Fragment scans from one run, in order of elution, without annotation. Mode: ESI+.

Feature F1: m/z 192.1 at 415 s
mz	Intensity
72.9	100
55.9	74
79.0	31
56.9	27
80.0	21
75.0	10
56.9	9

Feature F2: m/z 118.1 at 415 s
mz	Intensity
72.9	100
58.0	76
55.9	70
59.9	65
118.0	38
71.9	35
57.9	15
76.9	10
57.9	9

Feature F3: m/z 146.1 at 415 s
mz	Intensity
55.9	100
72.9	81
59.9	50
100.9	48
56.9	44
89.9	42
100.9	36

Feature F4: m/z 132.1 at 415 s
mz	Intensity
72.9	100
73.9	78
55.9	19
63.0	14
62.9	12
56.9	11
90.9	10
90.9	3

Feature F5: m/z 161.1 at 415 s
mz	Intensity
115.9	100
84.9	57
98.9	51
74.9	40
57.9	39
96.9	20
77.0	18
74.9	18
74.9	18

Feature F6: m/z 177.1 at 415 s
mz	Intensity
72.9	100
55.9	82
117.9	26
71.9	23
89.9	20
96.9	17
56.9	7
100.9	4

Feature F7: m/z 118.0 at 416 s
mz	Intensity
72.9	100
58.0	63
55.9	50
59.9	38
59.0	32
76.9	19
57.9	17
118.0	9
61.9	8
89.9	8
71.9	7
56.9	4
71.9	3

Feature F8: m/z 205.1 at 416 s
mz	Intensity
205.0	100
100.9	70
205.0	40
72.9	36
71.9	36
67.0	34
130.9	32
55.9	31
115.0	15

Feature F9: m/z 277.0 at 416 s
mz	Intensity
277.0	100
217.8	40
113.9	6

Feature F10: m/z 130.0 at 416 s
mz	Intensity
84.0	100
56.0	75
71.9	57
69.9	56
59.9	52
77.0	44
100.9	34
55.9	25
51.0	24

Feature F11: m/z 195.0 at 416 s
mz	Intensity
165.0	100
177.0	86
93.0	50
195.0	36
77.0	34
53.0	28
121.0	14
81.0	12

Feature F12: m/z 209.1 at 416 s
mz	Intensity
149.8	100
132.8	97
167.8	39
177.8	20
72.9	18
177.8	9
57.0	6
172.8	6
123.0	5
77.0	4
95.0	3

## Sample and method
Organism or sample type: Homo sapiens
MS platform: ABI Sciex 5600 TripleTOF
Study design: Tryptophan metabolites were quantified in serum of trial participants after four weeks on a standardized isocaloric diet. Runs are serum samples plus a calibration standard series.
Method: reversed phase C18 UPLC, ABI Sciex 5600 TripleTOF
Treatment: standardized isocaloric diet
Material: serum
Time: 4 weeks on diet
Run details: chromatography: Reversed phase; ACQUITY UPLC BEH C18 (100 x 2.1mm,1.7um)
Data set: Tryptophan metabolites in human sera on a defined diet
